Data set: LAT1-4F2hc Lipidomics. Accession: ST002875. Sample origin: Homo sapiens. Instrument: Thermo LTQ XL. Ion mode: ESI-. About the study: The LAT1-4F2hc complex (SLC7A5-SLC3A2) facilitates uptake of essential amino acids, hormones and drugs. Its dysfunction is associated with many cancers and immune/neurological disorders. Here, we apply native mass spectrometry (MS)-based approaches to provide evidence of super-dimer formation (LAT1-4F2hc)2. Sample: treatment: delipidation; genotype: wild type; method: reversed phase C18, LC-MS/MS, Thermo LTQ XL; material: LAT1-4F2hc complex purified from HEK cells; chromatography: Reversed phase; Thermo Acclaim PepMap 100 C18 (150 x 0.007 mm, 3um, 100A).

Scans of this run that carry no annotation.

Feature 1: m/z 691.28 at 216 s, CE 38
509.11 = 0.102
540.86 = 0.048
542.98 = 0.058
567.38 = 0.069
568.35 = 0.130
569.38 = 0.182
598.29 = 0.049
617.31 = 0.066
622.81 = 0.092
623.72 = 0.085
627.19 = 0.070
631.19 = 0.097
637.59 = 0.060
644.78 = 1.000
646.64 = 0.217
647.30 = 0.258
648.49 = 0.074
650.76 = 0.062
660.29 = 0.116
661.46 = 0.144
667.04 = 0.168
671.07 = 0.059
672.38 = 0.239
673.06 = 0.655
673.94 = 0.268
676.07 = 0.223
677.67 = 0.161
681.89 = 0.219

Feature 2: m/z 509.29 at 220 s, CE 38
161.01 = 0.118
178.95 = 0.206
323.11 = 0.020
347.16 = 1.000

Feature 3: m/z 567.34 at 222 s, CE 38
243.19 = 0.033
405.19 = 1.000

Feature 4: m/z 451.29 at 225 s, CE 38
382.80 = 0.032
405.20 = 1.000
432.84 = 0.036

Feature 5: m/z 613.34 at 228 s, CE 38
567.25 = 1.000

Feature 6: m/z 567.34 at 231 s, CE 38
243.22 = 0.033
405.20 = 1.000

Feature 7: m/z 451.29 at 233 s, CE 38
382.83 = 0.030
405.27 = 1.000
432.97 = 0.026

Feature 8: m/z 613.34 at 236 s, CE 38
567.24 = 1.000

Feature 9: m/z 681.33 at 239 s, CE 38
567.29 = 0.022
613.18 = 0.060
635.05 = 1.000

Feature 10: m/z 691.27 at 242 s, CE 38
284.95 = 0.034
556.66 = 0.038
567.50 = 0.088
568.32 = 0.159
587.69 = 0.062
589.32 = 0.049
609.03 = 0.026
612.91 = 0.029
618.95 = 0.070
622.88 = 0.053
623.54 = 0.032
629.09 = 0.039
644.88 = 1.000
645.78 = 0.028
647.28 = 0.094
648.22 = 0.028
656.21 = 0.026
658.23 = 0.045
660.23 = 0.045
661.20 = 0.071
666.70 = 0.059
667.38 = 0.066
668.82 = 0.052
670.52 = 0.086
673.15 = 0.293
674.24 = 0.044
676.14 = 0.084
682.02 = 0.108

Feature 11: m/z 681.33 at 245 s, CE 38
567.41 = 0.022
612.61 = 0.021
613.22 = 0.052
635.04 = 1.000

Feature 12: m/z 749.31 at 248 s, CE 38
567.25 = 0.060
613.09 = 0.197
702.39 = 0.152
703.03 = 1.000

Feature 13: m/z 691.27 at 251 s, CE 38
567.51 = 0.237
568.50 = 0.177
569.39 = 0.038
576.72 = 0.050
589.17 = 0.067
590.11 = 0.086
602.14 = 0.035
605.74 = 0.051
606.41 = 0.052
619.22 = 0.043
620.20 = 0.070
621.94 = 0.051
623.32 = 0.086
633.13 = 0.041
645.02 = 1.000
646.30 = 0.084
651.32 = 0.045
660.06 = 0.043
660.85 = 0.042
663.40 = 0.045
667.60 = 0.043
668.59 = 0.072
672.07 = 0.161
673.11 = 0.424
673.74 = 0.039
675.47 = 0.089
676.57 = 0.035
677.26 = 0.068

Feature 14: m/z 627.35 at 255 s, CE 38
567.34 = 1.000
581.22 = 0.038
609.10 = 0.097

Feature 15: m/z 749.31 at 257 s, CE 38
567.26 = 0.061
612.44 = 0.024
613.15 = 0.154
702.93 = 1.000
730.97 = 0.023

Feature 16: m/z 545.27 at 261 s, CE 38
501.13 = 0.042
509.24 = 1.000
526.93 = 0.024
535.82 = 0.020

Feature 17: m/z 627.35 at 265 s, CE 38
567.26 = 1.000
580.96 = 0.027
590.97 = 0.027
609.14 = 0.081
611.73 = 0.029

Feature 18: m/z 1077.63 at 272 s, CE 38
405.35 = 0.034
509.19 = 0.411
540.21 = 0.029
567.33 = 1.000
1046.06 = 0.024

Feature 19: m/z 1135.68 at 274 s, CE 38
405.30 = 0.029
567.24 = 1.000
625.31 = 0.024
1113.36 = 0.038

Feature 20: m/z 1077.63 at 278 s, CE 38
405.11 = 0.038
509.31 = 0.303
567.34 = 1.000
997.07 = 0.026
1030.61 = 0.030
1032.51 = 0.027
1035.83 = 0.027
1055.10 = 0.040
1058.43 = 0.035
1063.41 = 0.029

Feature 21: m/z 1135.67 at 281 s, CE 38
405.19 = 0.029
567.23 = 1.000
625.23 = 0.032

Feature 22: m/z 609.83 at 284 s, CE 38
447.24 = 0.030
448.22 = 0.047
465.22 = 0.115
481.10 = 0.042
537.30 = 0.045
549.42 = 0.061
551.18 = 0.042
554.91 = 0.033
563.09 = 0.093
563.86 = 0.040
564.71 = 0.074
565.96 = 0.134
567.28 = 0.036
569.19 = 0.032
573.10 = 0.168
574.23 = 0.058
575.51 = 0.038
578.33 = 0.136
580.46 = 0.063
581.30 = 0.044
584.28 = 0.073
587.49 = 0.071
591.24 = 1.000
592.21 = 0.429
593.20 = 0.135
594.35 = 0.080
595.28 = 0.097
601.25 = 0.049

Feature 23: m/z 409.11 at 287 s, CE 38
212.03 = 0.086
212.99 = 0.025
288.03 = 1.000
289.06 = 0.255
365.21 = 0.023
409.16 = 0.051

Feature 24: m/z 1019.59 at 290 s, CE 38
378.91 = 0.041
451.15 = 0.050
509.24 = 1.000
576.18 = 0.032
674.07 = 0.032
699.53 = 0.035
893.08 = 0.057
896.29 = 0.056
901.25 = 0.028
904.51 = 0.030
910.39 = 0.028
913.31 = 0.031
959.68 = 0.064
971.51 = 0.039
974.45 = 0.095
975.29 = 0.080
979.87 = 0.056
980.84 = 0.156
985.86 = 0.047
986.62 = 0.073
988.83 = 0.053
989.54 = 0.054
992.36 = 0.055
996.90 = 0.036
1001.66 = 0.059
1009.61 = 0.048
1010.40 = 0.040
1011.18 = 0.045

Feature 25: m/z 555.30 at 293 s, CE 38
509.21 = 1.000

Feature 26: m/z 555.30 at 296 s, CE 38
509.22 = 1.000

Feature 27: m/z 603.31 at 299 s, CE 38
567.27 = 1.000

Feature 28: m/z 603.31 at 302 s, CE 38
556.97 = 0.022
567.25 = 1.000

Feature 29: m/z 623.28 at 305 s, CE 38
486.64 = 0.020
494.05 = 0.029
535.08 = 0.027
554.92 = 0.051
575.17 = 0.034
576.95 = 1.000
578.23 = 0.029
579.41 = 0.034
581.36 = 0.026
586.78 = 0.021
591.47 = 0.023
592.22 = 0.021
593.86 = 0.021
602.83 = 0.034
604.88 = 0.056
605.78 = 0.036
613.89 = 0.053

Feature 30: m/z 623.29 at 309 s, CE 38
486.96 = 0.022
555.13 = 0.028
562.84 = 0.021
576.99 = 1.000
579.12 = 0.052
587.02 = 0.044
600.79 = 0.040
603.29 = 0.024
605.09 = 0.047
607.17 = 0.032
613.75 = 0.026
614.38 = 0.070

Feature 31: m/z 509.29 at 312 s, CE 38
161.01 = 0.111
178.91 = 0.198
347.15 = 1.000

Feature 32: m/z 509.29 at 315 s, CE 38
161.01 = 0.116
179.00 = 0.197
323.17 = 0.021
347.14 = 1.000

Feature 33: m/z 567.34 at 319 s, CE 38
243.25 = 0.034
405.21 = 1.000

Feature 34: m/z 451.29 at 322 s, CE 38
405.25 = 1.000
432.95 = 0.020

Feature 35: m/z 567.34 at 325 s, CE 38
243.15 = 0.037
405.19 = 1.000

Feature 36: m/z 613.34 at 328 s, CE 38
567.26 = 1.000

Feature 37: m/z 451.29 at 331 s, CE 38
382.85 = 0.045
405.20 = 1.000
409.09 = 0.043
433.02 = 0.047
442.45 = 0.021

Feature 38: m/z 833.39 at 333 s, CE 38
265.00 = 0.156
323.20 = 0.094
509.17 = 0.054
567.35 = 0.046
575.33 = 0.042
577.22 = 0.094
605.94 = 0.039
696.95 = 0.048
710.15 = 0.047
715.07 = 0.039
764.44 = 0.063
765.52 = 0.061
786.36 = 0.433
787.09 = 1.000
787.95 = 0.079
789.26 = 0.043
800.30 = 0.039
802.66 = 0.044
803.91 = 0.080
806.49 = 0.091
809.00 = 0.047
810.15 = 0.045
814.02 = 0.132
815.34 = 0.204
816.26 = 0.096
817.49 = 0.205
818.54 = 0.047
823.62 = 0.063

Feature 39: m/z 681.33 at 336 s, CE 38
567.32 = 0.021
613.20 = 0.060
635.01 = 1.000

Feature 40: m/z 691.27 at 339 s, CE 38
332.15 = 0.053
482.72 = 0.051
509.34 = 0.048
511.53 = 0.056
567.43 = 0.161
569.45 = 0.092
583.14 = 0.066
588.16 = 0.102
589.58 = 0.062
612.29 = 0.081
622.56 = 0.099
623.28 = 0.085
627.25 = 0.069
628.98 = 0.102
644.40 = 0.368
645.03 = 1.000
646.77 = 0.140
648.02 = 0.181
649.21 = 0.079
654.62 = 0.053
660.92 = 0.108
661.91 = 0.095
669.29 = 0.074
672.36 = 0.125
673.18 = 0.439
675.77 = 0.107
676.69 = 0.058
681.65 = 0.163

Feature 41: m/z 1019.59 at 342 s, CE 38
451.09 = 0.033
509.31 = 1.000
634.62 = 0.025
732.57 = 0.055
795.30 = 0.056
800.95 = 0.030
821.39 = 0.027
855.36 = 0.062
866.99 = 0.024
900.66 = 0.027
934.89 = 0.032
943.82 = 0.023
946.24 = 0.036
963.94 = 0.040
975.63 = 0.026
976.59 = 0.038
978.42 = 0.047
980.93 = 0.051
982.98 = 0.062
985.02 = 0.046
988.08 = 0.045
989.15 = 0.066
990.13 = 0.109
995.93 = 0.050
997.91 = 0.108
1001.61 = 0.102
1002.50 = 0.064
1004.13 = 0.061

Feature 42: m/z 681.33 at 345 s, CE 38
613.19 = 0.067
635.04 = 1.000

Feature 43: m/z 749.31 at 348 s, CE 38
567.36 = 0.058
613.01 = 0.150
681.01 = 0.022
702.27 = 0.107
702.99 = 1.000

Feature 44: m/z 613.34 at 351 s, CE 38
567.26 = 1.000

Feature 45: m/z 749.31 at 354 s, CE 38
567.32 = 0.061
612.97 = 0.174
702.91 = 1.000

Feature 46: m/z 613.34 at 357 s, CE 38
567.24 = 1.000

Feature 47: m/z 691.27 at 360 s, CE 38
501.39 = 0.046
533.34 = 0.050
567.51 = 0.087
568.28 = 0.121
569.33 = 0.115
574.17 = 0.067
589.25 = 0.123
590.33 = 0.054
592.49 = 0.059
605.50 = 0.084
618.35 = 0.050
622.23 = 0.098
623.30 = 0.061
631.37 = 0.087
644.58 = 0.598
645.19 = 1.000
646.43 = 0.138
648.12 = 0.100
655.20 = 0.169
661.31 = 0.101
666.46 = 0.101
670.64 = 0.084
672.40 = 0.135
673.28 = 0.477
675.85 = 0.191
678.88 = 0.056
682.20 = 0.131
682.91 = 0.056

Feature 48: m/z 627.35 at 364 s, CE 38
567.33 = 1.000
580.97 = 0.036
609.27 = 0.079

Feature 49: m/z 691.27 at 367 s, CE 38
283.99 = 0.047
509.38 = 0.105
511.27 = 0.060
554.77 = 0.044
559.98 = 0.040
567.24 = 0.168
568.06 = 0.046
569.40 = 0.153
570.30 = 0.044
622.64 = 0.076
629.38 = 0.051
644.86 = 1.000
646.49 = 0.132
647.30 = 0.143
660.60 = 0.295
661.82 = 0.141
664.01 = 0.049
668.57 = 0.073
669.48 = 0.104
670.50 = 0.081
671.31 = 0.042
672.46 = 0.152
673.09 = 0.481
674.25 = 0.158
675.91 = 0.059
681.48 = 0.083
682.19 = 0.052
683.06 = 0.039

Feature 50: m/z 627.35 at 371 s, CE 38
567.26 = 1.000
609.16 = 0.077
611.74 = 0.021

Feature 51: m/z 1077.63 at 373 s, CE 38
405.34 = 0.030
509.17 = 0.223
567.24 = 1.000
960.64 = 0.028
1015.22 = 0.022
1028.99 = 0.022
1030.46 = 0.031
1039.60 = 0.025
1041.74 = 0.029
1045.17 = 0.026
1047.67 = 0.051
1050.66 = 0.035
1053.53 = 0.024
1055.56 = 0.036
1059.34 = 0.052
1060.33 = 0.028
1062.35 = 0.036
